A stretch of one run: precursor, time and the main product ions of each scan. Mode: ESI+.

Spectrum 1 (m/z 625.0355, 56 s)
m/z: 477.9896 y: 5, m/z: 540.0063 y: 12, m/z: 622.0288 y: 100
m/z: 623.0315 y: 19

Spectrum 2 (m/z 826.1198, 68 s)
m/z: 188.0713 y: 40, m/z: 205.0963 y: 14, m/z: 622.0293 y: 100
m/z: 623.0349 y: 17

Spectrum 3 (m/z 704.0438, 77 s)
m/z: 80.9497 y: 4, m/z: 84.9607 y: 5, m/z: 86.0957 y: 4
m/z: 602.0316 y: 10, m/z: 622.0273 y: 5, m/z: 644.0097 y: 100
m/z: 645.0168 y: 21

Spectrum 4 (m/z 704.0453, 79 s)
m/z: 602.0239 y: 18, m/z: 622.0165 y: 5, m/z: 644.0086 y: 100
m/z: 645.0076 y: 8, m/z: 646.0165 y: 5

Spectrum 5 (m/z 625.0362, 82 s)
m/z: 477.9895 y: 4, m/z: 540.0067 y: 12, m/z: 558.0176 y: 4
m/z: 622.0291 y: 100, m/z: 623.0320 y: 19

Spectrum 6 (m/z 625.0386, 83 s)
m/z: 477.9901 y: 4, m/z: 540.0068 y: 12, m/z: 622.0287 y: 100
m/z: 623.0319 y: 20

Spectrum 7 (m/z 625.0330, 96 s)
m/z: 477.9895 y: 5, m/z: 540.0065 y: 13, m/z: 622.0287 y: 100
m/z: 623.0317 y: 20

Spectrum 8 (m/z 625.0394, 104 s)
m/z: 477.9902 y: 4, m/z: 540.0067 y: 12, m/z: 558.0171 y: 4
m/z: 622.0288 y: 100, m/z: 623.0315 y: 20

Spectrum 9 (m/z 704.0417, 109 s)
m/z: 602.0200 y: 13, m/z: 644.0078 y: 100, m/z: 645.0141 y: 18
m/z: 685.9820 y: 5

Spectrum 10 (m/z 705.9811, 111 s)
m/z: 602.0198 y: 16, m/z: 622.0270 y: 7, m/z: 644.0099 y: 100
m/z: 645.0201 y: 14, m/z: 705.9727 y: 23

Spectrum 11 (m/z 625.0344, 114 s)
m/z: 477.9901 y: 5, m/z: 540.0063 y: 12, m/z: 622.0289 y: 100
m/z: 623.0314 y: 20

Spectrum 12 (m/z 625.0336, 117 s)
m/z: 477.9900 y: 5, m/z: 540.0067 y: 11, m/z: 622.0294 y: 100
m/z: 623.0316 y: 19

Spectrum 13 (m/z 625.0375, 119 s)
m/z: 477.9896 y: 5, m/z: 540.0060 y: 13, m/z: 558.0162 y: 4
m/z: 622.0286 y: 100, m/z: 623.0318 y: 19

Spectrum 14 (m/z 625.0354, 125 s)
m/z: 477.9904 y: 5, m/z: 540.0065 y: 12, m/z: 622.0289 y: 100
m/z: 623.0317 y: 20

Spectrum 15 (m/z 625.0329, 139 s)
m/z: 477.9904 y: 5, m/z: 540.0063 y: 13, m/z: 622.0289 y: 100
m/z: 623.0316 y: 19

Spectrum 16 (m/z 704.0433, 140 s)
m/z: 466.9036 y: 5, m/z: 602.0287 y: 15, m/z: 603.0220 y: 6
m/z: 644.0088 y: 100, m/z: 645.0131 y: 14, m/z: 646.0234 y: 5
m/z: 685.9764 y: 7

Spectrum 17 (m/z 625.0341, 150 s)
m/z: 477.9902 y: 4, m/z: 540.0069 y: 12, m/z: 622.0289 y: 100
m/z: 623.0314 y: 18

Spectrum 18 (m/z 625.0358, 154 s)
m/z: 477.9899 y: 5, m/z: 540.0063 y: 12, m/z: 622.0287 y: 100
m/z: 623.0314 y: 19

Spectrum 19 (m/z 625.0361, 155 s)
m/z: 477.9906 y: 5, m/z: 540.0067 y: 12, m/z: 558.0173 y: 4
m/z: 622.0289 y: 100, m/z: 623.0320 y: 20

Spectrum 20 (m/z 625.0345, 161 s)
m/z: 477.9897 y: 5, m/z: 540.0063 y: 13, m/z: 558.0172 y: 4
m/z: 622.0290 y: 100, m/z: 623.0318 y: 18

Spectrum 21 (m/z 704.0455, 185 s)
m/z: 602.0295 y: 17, m/z: 622.0294 y: 5, m/z: 644.0123 y: 100
m/z: 645.0164 y: 7

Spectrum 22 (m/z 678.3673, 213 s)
m/z: 173.1290 y: 100, m/z: 174.1319 y: 12, m/z: 175.1183 y: 13
m/z: 201.1235 y: 31, m/z: 211.1433 y: 10, m/z: 240.1360 y: 14
m/z: 258.1478 y: 19, m/z: 327.1675 y: 10, m/z: 339.2067 y: 8
m/z: 345.1770 y: 14, m/z: 622.0279 y: 13, m/z: 625.3289 y: 9
m/z: 642.3588 y: 34, m/z: 643.3598 y: 13

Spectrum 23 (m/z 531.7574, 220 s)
m/z: 86.0975 y: 42, m/z: 104.0526 y: 14, m/z: 115.0882 y: 14
m/z: 157.1338 y: 100, m/z: 158.0930 y: 14, m/z: 171.0778 y: 13
m/z: 175.1184 y: 31, m/z: 185.1290 y: 32, m/z: 198.1252 y: 14
m/z: 217.0816 y: 24, m/z: 226.1190 y: 30, m/z: 266.1401 y: 13
m/z: 357.1630 y: 13, m/z: 514.2397 y: 19

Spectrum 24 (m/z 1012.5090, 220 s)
m/z: 169.0964 y: 3, m/z: 266.1487 y: 3, m/z: 363.2022 y: 3
m/z: 377.2570 y: 4, m/z: 405.2481 y: 8, m/z: 650.3156 y: 5
m/z: 660.3721 y: 5, m/z: 747.3726 y: 11, m/z: 748.3734 y: 9
m/z: 844.4200 y: 77, m/z: 845.4199 y: 41, m/z: 846.4258 y: 16
m/z: 1012.5079 y: 100

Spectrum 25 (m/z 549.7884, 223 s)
m/z: 110.0719 y: 100, m/z: 111.0738 y: 8, m/z: 158.0915 y: 8
m/z: 159.0911 y: 28, m/z: 165.0770 y: 9, m/z: 169.0754 y: 7
m/z: 170.0611 y: 6, m/z: 175.1198 y: 29, m/z: 271.1786 y: 7
m/z: 296.1514 y: 32, m/z: 306.1235 y: 8, m/z: 316.1298 y: 7
m/z: 324.1436 y: 17, m/z: 549.7874 y: 16

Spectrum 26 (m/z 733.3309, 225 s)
m/z: 120.0799 y: 17, m/z: 175.0720 y: 24, m/z: 175.1191 y: 15
m/z: 185.0565 y: 29, m/z: 187.0714 y: 40, m/z: 203.0665 y: 17
m/z: 242.0780 y: 51, m/z: 359.1212 y: 17, m/z: 389.1309 y: 19
m/z: 445.2537 y: 61, m/z: 574.2943 y: 49, m/z: 645.3308 y: 100
m/z: 646.3357 y: 28, m/z: 708.2467 y: 15

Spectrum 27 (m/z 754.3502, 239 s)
m/z: 110.0725 y: 31, m/z: 166.0623 y: 56, m/z: 223.1535 y: 19
m/z: 234.1249 y: 35, m/z: 251.1497 y: 59, m/z: 252.1519 y: 10
m/z: 437.2268 y: 21, m/z: 549.7869 y: 44, m/z: 550.2907 y: 40
m/z: 550.7942 y: 14, m/z: 606.3276 y: 100, m/z: 606.8323 y: 73
m/z: 607.3327 y: 18, m/z: 646.3897 y: 10

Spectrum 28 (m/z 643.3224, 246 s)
m/z: 86.0972 y: 9, m/z: 110.0728 y: 18, m/z: 173.0940 y: 7
m/z: 173.1296 y: 100, m/z: 174.1323 y: 9, m/z: 175.1208 y: 7
m/z: 201.0883 y: 13, m/z: 201.1239 y: 34, m/z: 252.1111 y: 12
m/z: 272.1607 y: 8, m/z: 322.1906 y: 14, m/z: 337.2009 y: 7
m/z: 451.2305 y: 7, m/z: 580.2759 y: 7

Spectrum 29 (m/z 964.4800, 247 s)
m/z: 173.1291 y: 11, m/z: 201.0885 y: 12, m/z: 201.1255 y: 20
m/z: 272.1610 y: 7, m/z: 401.2087 y: 11, m/z: 402.2120 y: 6
m/z: 486.2895 y: 5, m/z: 622.0349 y: 6, m/z: 644.0052 y: 8
m/z: 707.8397 y: 10, m/z: 764.3735 y: 8, m/z: 765.3995 y: 9
m/z: 807.4062 y: 5, m/z: 964.4814 y: 100

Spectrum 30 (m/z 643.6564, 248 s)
m/z: 86.0970 y: 14, m/z: 110.0722 y: 16, m/z: 173.1293 y: 100
m/z: 174.1321 y: 11, m/z: 175.1207 y: 9, m/z: 201.0892 y: 11
m/z: 201.1249 y: 35, m/z: 202.1270 y: 7, m/z: 252.1086 y: 11
m/z: 272.1621 y: 9, m/z: 322.1893 y: 12, m/z: 337.2020 y: 7
m/z: 451.2359 y: 7, m/z: 580.2701 y: 7

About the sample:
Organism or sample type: Homo sapiens
Mass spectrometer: maXis
Clinical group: AIDS
Extract: ethanol-water (9:1)
Material: blood plasma
Method: C18 reverse phase, positive ESI, Bruker maXis Impact HD
Data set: U19 - HNRC Plasma HIV and Depression - Updated Project - ReDU
